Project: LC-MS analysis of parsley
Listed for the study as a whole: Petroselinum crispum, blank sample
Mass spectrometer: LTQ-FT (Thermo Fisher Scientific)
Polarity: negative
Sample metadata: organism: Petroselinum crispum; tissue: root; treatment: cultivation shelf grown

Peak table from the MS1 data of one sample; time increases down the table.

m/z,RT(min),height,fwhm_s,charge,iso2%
563.8372,13.01,4.2e4,48,-,-
561.1999,13.01,3.9e4,50,-,-
560.3261,13.01,3.7e4,46,-,-
673.2269,13.01,3.7e4,44,-,-
729.2011,13.01,3.5e4,29,1,-
846.0782,13.01,3.4e4,46,-,-
690.9451,13.01,3.2e4,19,-,-
847.0740,13.01,3.0e4,44,-,-
404.1158,13.01,2.8e4,24,1,-
1354.0163,13.01,2.7e4,40,-,-
483.0743,13.01,2.6e4,44,-,-
562.5155,13.01,2.2e4,42,-,-
518.0935,13.01,2.2e4,52,-,-
520.3406,13.01,2.1e4,44,-,-
559.4550,13.01,2.1e4,44,-,-
751.7773,13.01,2.0e4,50,-,-
450.7899,13.01,1.7e4,21,-,-
957.1366,13.01,1.4e4,13,-,-
405.3183,13.01,1.4e4,17,-,-
404.1215,13.01,1.3e4,22,-,-
962.2567,13.04,6.1e4,48,-,-
959.6907,13.04,4.6e4,48,-,-
614.1748,13.04,3.7e4,17,-,-
552.7588,13.04,3.0e4,20,-,-
1105.4989,13.04,2.2e4,16,-,-
345.4756,13.04,2.0e4,22,-,-
519.5894,13.04,1.9e4,44,2,-
404.1179,13.04,1.9e4,22,-,-
368.5085,13.04,1.7e4,18,-,-
394.8302,13.04,1.7e4,12,-,-
404.1271,13.04,1.5e4,17,-,-
449.9440,13.04,1.5e4,54,-,-
404.1234,13.04,1.4e4,17,-,-
562.0762,13.08,6.6e4,50,-,-
612.6510,13.08,5.1e4,50,-,-
967.4296,13.08,4.9e4,48,-,-
729.2539,13.08,4.2e4,28,1,-
1125.8866,13.08,3.4e4,44,-,-
729.1917,13.08,3.1e4,24,-,-
615.7956,13.08,2.7e4,48,-,-
960.9720,13.08,1.8e4,50,-,-
385.0988,13.08,1.6e4,24,-,-
968.3121,13.08,1.6e4,11,-,-
729.2743,13.08,1.5e4,22,-,-
503.1259,13.08,1.3e4,14,-,-
757.2255,13.08,1.2e4,12,-,-
516.9773,13.11,5.2e4,50,-,-
1120.6287,13.11,4.9e4,46,-,-
839.1736,13.11,3.0e4,44,-,-
387.1202,13.11,2.0e4,28,-,-
450.5071,13.11,1.8e4,50,-,-
533.1364,13.11,1.7e4,35,-,-
963.5447,13.11,1.7e4,48,-,-
448.5422,13.11,1.5e4,44,-,-
520.9682,13.11,1.3e4,46,-,-
1367.4638,13.15,7.4e4,26,1,27
1014.3166,13.15,3.3e4,15,-,-
145.8491,13.15,3.0e4,15,-,-
480.4948,13.15,2.3e4,46,-,-
840.1532,13.15,1.9e4,42,-,-
520.2153,13.15,1.9e4,50,-,-
729.2675,13.15,1.7e4,24,-,-
768.2414,13.15,1.5e4,23,-,-
729.2876,13.15,1.5e4,18,-,-
729.1636,13.15,1.4e4,21,-,-
727.2151,13.18,6.1e4,28,1,-
672.2002,13.18,5.7e4,16,1,-
750.2107,13.18,5.3e4,50,-,-
1070.3425,13.18,4.1e4,12,2,-
1241.4015,13.18,4.1e4,16,2,-
480.8158,13.18,1.8e4,46,-,-
390.1221,13.18,1.6e4,24,-,-
527.0767,13.18,1.6e4,42,-,-
1031.3088,13.18,1.4e4,10,-,-
745.5489,13.18,1.3e4,48,-,-
1074.8295,13.22,5.5e4,15,-,-
1124.1285,13.22,4.7e4,46,-,-
748.6504,13.22,4.4e4,48,-,-
1122.3759,13.22,3.6e4,46,-,-
1090.3450,13.22,3.2e4,17,-,-
579.1781,13.22,3.1e4,29,-,-
207.0512,13.22,3.0e4,18,-,-
689.1900,13.22,2.6e4,16,-,-
1348.9412,13.22,2.4e4,42,-,-
426.1253,13.22,2.2e4,33,-,-
1129.4203,13.22,1.7e4,44,-,-
449.3822,13.22,1.6e4,46,-,-
559.8906,13.22,1.4e4,46,-,-
516.7301,13.22,1.3e4,12,-,-
1071.8454,13.22,1.3e4,14,-,-
903.2682,13.25,5.5e4,15,2,-
773.2208,13.25,5.4e4,33,1,-
747.0963,13.25,5.1e4,50,-,-
545.2206,13.25,4.3e4,10,-,-
481.1370,13.25,3.6e4,46,-,-
690.9556,13.25,3.6e4,16,-,-
732.2079,13.25,3.6e4,15,-,-
614.1847,13.25,3.5e4,12,-,-
552.7687,13.25,2.8e4,12,-,-
491.1255,13.25,2.8e4,17,-,-
